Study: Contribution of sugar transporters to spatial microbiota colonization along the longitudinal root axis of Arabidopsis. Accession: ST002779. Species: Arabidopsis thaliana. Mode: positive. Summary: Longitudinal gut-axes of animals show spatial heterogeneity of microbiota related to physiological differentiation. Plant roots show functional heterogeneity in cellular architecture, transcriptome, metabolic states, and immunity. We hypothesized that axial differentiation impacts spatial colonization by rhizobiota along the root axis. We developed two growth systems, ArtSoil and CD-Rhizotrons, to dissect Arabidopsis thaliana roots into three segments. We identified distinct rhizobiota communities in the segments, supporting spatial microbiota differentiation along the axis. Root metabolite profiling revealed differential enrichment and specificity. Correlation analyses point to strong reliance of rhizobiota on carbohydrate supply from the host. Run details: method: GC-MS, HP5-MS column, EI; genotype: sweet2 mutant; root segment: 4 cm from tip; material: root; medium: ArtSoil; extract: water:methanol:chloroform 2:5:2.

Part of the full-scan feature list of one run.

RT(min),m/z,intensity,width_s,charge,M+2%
22.15,475.0,3.7e3,2,1,-
22.15,460.9,3.7e3,2,1,-
22.15,280.1,3.6e3,2,-,-
22.15,417.0,3.5e3,2,1,17
22.15,489.1,3.4e3,2,1,-
22.15,413.0,2.7e3,2,-,-
22.15,353.1,2.6e3,2,-,-
22.16,267.0,1.5e4,2,-,-
22.16,401.0,1.1e4,2,1,-
22.16,505.1,9.2e3,2,1,17
22.16,325.0,6.7e3,2,1,-
22.16,577.2,3.3e3,2,1,-
22.16,359.0,2.5e3,2,1,-
22.16,235.0,2.1e3,3,-,-
22.18,205.0,8.1e3,4,-,-
22.18,117.0,6.6e3,3,-,-
22.18,247.1,2.0e3,2,-,-
22.18,169.1,1.3e4,2,1,12
22.18,129.0,1.3e4,2,-,-
22.18,218.1,1.2e4,2,-,-
22.18,103.0,1.1e4,2,-,-
22.18,204.1,9.3e3,3,-,-
22.18,219.1,5.7e3,4,-,-
22.18,157.0,5.1e3,2,-,-
22.18,245.1,3.2e3,2,1,-
22.18,155.0,2.9e3,3,-,-
22.18,230.1,2.9e3,2,-,-
22.18,220.1,2.2e3,3,-,-
22.18,271.1,1.2e4,2,1,16
22.18,243.1,1.0e4,2,1,-
22.18,189.0,7.0e3,2,-,-
22.18,319.1,6.8e3,2,1,20
22.18,231.1,5.2e3,2,-,-
22.18,229.1,4.1e3,2,-,-
22.18,332.1,3.0e3,3,-,-
22.18,143.0,2.9e3,3,-,-
22.18,232.0,2.6e3,4,-,-
22.18,333.1,2.4e3,3,1,-
22.18,559.2,2.1e3,1,1,-
22.18,259.1,2.1e3,2,-,-
22.19,203.1,3.1e3,4,-,-
22.19,305.1,2.9e3,2,-,-
22.19,257.0,2.8e3,6,-,-
22.19,315.0,2.7e3,3,-,-
22.19,156.0,2.3e3,23,-,-
22.40,315.1,2.3e3,3,-,-
22.55,295.1,3.5e3,2,-,-
22.56,221.1,8.0e3,2,1,-
22.56,369.1,2.5e3,2,1,-
22.64,361.1,2.8e3,3,-,-
22.67,97.0,3.4e3,15,-,-
22.67,119.0,6.0e3,3,-,-
22.67,134.0,4.5e3,3,-,-
22.68,105.0,3.2e3,3,-,-
22.75,361.2,8.9e3,2,1,24
22.75,264.1,4.1e3,2,-,-
22.75,169.0,3.6e3,2,1,-
22.76,243.0,3.0e3,3,-,-
22.76,271.1,2.9e3,3,1,-
22.76,130.0,2.4e3,4,-,-
22.81,97.0,3.2e3,9,-,-
22.87,339.0,3.0e3,2,-,-
22.88,341.0,1.8e4,3,1,26
22.88,505.1,5.9e3,2,1,20
22.88,205.0,4.3e3,3,-,-
22.88,268.0,3.7e3,3,-,-
22.88,145.0,2.7e3,3,-,-
22.88,403.0,2.6e3,3,1,-
22.88,417.0,2.3e3,2,1,-
22.88,401.9,2.2e3,3,-,-
22.88,503.2,1.6e4,2,-,-
22.88,431.1,1.3e4,2,1,12
22.88,369.1,1.2e4,2,1,27
22.88,267.0,1.0e4,3,-,-
22.88,504.1,9.1e3,2,-,-
22.88,415.0,7.3e3,2,1,-
22.88,265.0,5.6e3,3,-,-
22.88,325.0,4.8e3,2,1,-
22.88,399.0,2.8e3,2,1,-
22.88,279.1,4.2e3,2,-,-
22.88,328.0,3.1e3,4,-,-
22.89,401.0,5.9e3,3,-,-
22.96,97.0,3.2e3,12,-,-
23.04,487.1,2.1e3,4,-,-
23.05,97.0,3.3e3,4,-,-
23.06,297.1,1.9e4,2,1,14
23.17,97.0,3.5e3,9,-,-
23.20,297.1,7.6e3,2,1,-
23.21,232.1,4.7e3,2,-,-
23.32,109.1,5.8e3,2,-,-
23.32,93.0,3.6e3,3,-,-
23.32,123.1,3.3e3,3,-,-
23.32,155.0,2.6e3,3,-,-
23.32,95.1,7.6e3,2,-,-
23.32,121.1,7.0e3,2,-,-
23.32,81.1,6.2e3,3,-,-
23.32,143.0,3.8e3,3,-,-
23.32,120.0,3.1e3,3,-,-
23.32,189.0,2.9e3,4,-,-
23.32,146.0,2.3e3,3,-,-
